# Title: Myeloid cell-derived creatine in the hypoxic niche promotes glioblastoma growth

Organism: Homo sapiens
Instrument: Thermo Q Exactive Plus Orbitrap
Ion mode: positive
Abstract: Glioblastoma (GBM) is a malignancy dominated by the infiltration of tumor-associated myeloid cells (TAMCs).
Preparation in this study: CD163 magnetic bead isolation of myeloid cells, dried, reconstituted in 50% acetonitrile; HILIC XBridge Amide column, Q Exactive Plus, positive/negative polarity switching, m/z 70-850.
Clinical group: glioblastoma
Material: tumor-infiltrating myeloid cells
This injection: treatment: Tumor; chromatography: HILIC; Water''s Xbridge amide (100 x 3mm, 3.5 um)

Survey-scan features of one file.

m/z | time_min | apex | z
184.045 | 4.00 | 5.6e4 | -
323.040 | 4.00 | 2.8e4 | -
215.845 | 4.00 | 2.2e4 | -
301.285 | 4.00 | 2.0e4 | -
223.009 | 4.00 | 1.9e4 | -
200.164 | 4.00 | 1.6e4 | -
124.087 | 4.03 | 2.3e5 | 1
261.131 | 4.03 | 2.0e5 | -
123.941 | 4.03 | 1.4e5 | -
225.029 | 4.03 | 1.4e5 | -
302.244 | 4.03 | 1.2e5 | -
239.149 | 4.03 | 1.1e5 | -
240.866 | 4.03 | 9.9e4 | -
184.003 | 4.03 | 6.0e4 | -
244.191 | 4.03 | 5.7e4 | -
124.024 | 4.03 | 4.4e4 | -
325.843 | 4.03 | 4.4e4 | -
452.277 | 4.03 | 3.1e4 | -
372.757 | 4.03 | 2.7e4 | -
170.092 | 4.03 | 2.5e4 | -
257.936 | 4.03 | 2.2e4 | -
309.870 | 4.03 | 2.2e4 | -
240.953 | 4.03 | 2.1e4 | -
156.102 | 4.03 | 1.8e4 | -
297.991 | 4.03 | 1.7e4 | -
182.025 | 4.03 | 1.5e4 | -
153.066 | 4.03 | 1.3e4 | -
176.875 | 4.03 | 1.2e4 | -
195.088 | 4.03 | 9.9e3 | -
256.175 | 4.06 | 2.0e5 | 1
180.109 | 4.06 | 1.3e5 | -
297.202 | 4.06 | 9.6e4 | -
246.206 | 4.06 | 9.5e4 | -
224.892 | 4.06 | 8.2e4 | -
298.825 | 4.06 | 4.1e4 | -
164.967 | 4.06 | 3.2e4 | -
314.799 | 4.06 | 3.1e4 | -
399.776 | 4.06 | 2.8e4 | -
209.052 | 4.06 | 2.7e4 | -
148.993 | 4.06 | 2.4e4 | -
533.406 | 4.06 | 2.3e4 | -
194.118 | 4.06 | 2.1e4 | -
226.073 | 4.06 | 2.0e4 | -
426.795 | 4.06 | 1.7e4 | -
208.918 | 4.06 | 1.5e4 | -
104.071 | 4.10 | 1.4e5 | -
141.913 | 4.10 | 5.7e4 | -
106.086 | 4.10 | 3.0e4 | -
282.851 | 4.10 | 2.8e4 | -
181.899 | 4.10 | 2.2e4 | -
107.967 | 4.10 | 2.1e4 | -
83.080 | 4.10 | 1.8e4 | -
167.090 | 4.10 | 1.1e4 | -
195.123 | 4.13 | 1.9e5 | -
212.149 | 4.13 | 1.1e5 | 1
271.806 | 4.13 | 3.6e4 | -
79.987 | 4.13 | 2.5e4 | -
337.143 | 4.13 | 2.0e4 | -
287.780 | 4.13 | 1.5e4 | -
217.105 | 4.16 | 2.1e5 | 1
253.176 | 4.16 | 7.7e4 | -
213.847 | 4.16 | 3.6e4 | -
285.228 | 4.16 | 3.0e4 | -
195.113 | 4.16 | 1.9e4 | -
115.095 | 4.16 | 1.7e4 | -
247.210 | 4.16 | 1.7e4 | -
160.097 | 4.16 | 1.5e4 | -
284.170 | 4.16 | 1.5e4 | -
134.081 | 4.16 | 1.4e4 | -
98.060 | 4.16 | 1.4e4 | -
165.113 | 4.16 | 1.3e4 | -
89.071 | 4.19 | 2.4e4 | -
106.051 | 4.19 | 2.4e4 | -
273.803 | 4.19 | 2.1e4 | -
347.735 | 4.19 | 1.5e4 | -
289.777 | 4.19 | 1.4e4 | -
284.331 | 4.22 | 1.6e4 | -
209.987 | 4.22 | 1.5e4 | -
100.039 | 4.26 | 5.2e4 | -
134.118 | 4.26 | 1.0e4 | -
239.977 | 4.29 | 1.5e4 | -
287.252 | 4.29 | 1.2e4 | -
68.045 | 4.32 | 2.3e4 | -
89.071 | 4.32 | 2.2e4 | -
125.107 | 4.32 | 2.0e4 | -
260.761 | 4.35 | 2.5e4 | -
83.069 | 4.35 | 2.3e4 | -
178.123 | 4.35 | 2.0e4 | -
83.087 | 4.35 | 1.8e4 | -
181.033 | 4.35 | 1.7e4 | -
166.107 | 4.35 | 1.6e4 | -
85.152 | 4.35 | 1.6e4 | -
138.066 | 4.35 | 1.6e4 | -
174.112 | 4.35 | 1.6e4 | -
173.078 | 4.38 | 9.7e4 | -
123.084 | 4.38 | 2.1e4 | -
232.914 | 4.38 | 2.0e4 | -
421.317 | 4.38 | 1.9e4 | -
774.494 | 4.38 | 1.8e4 | -
96.057 | 4.38 | 1.7e4 | -
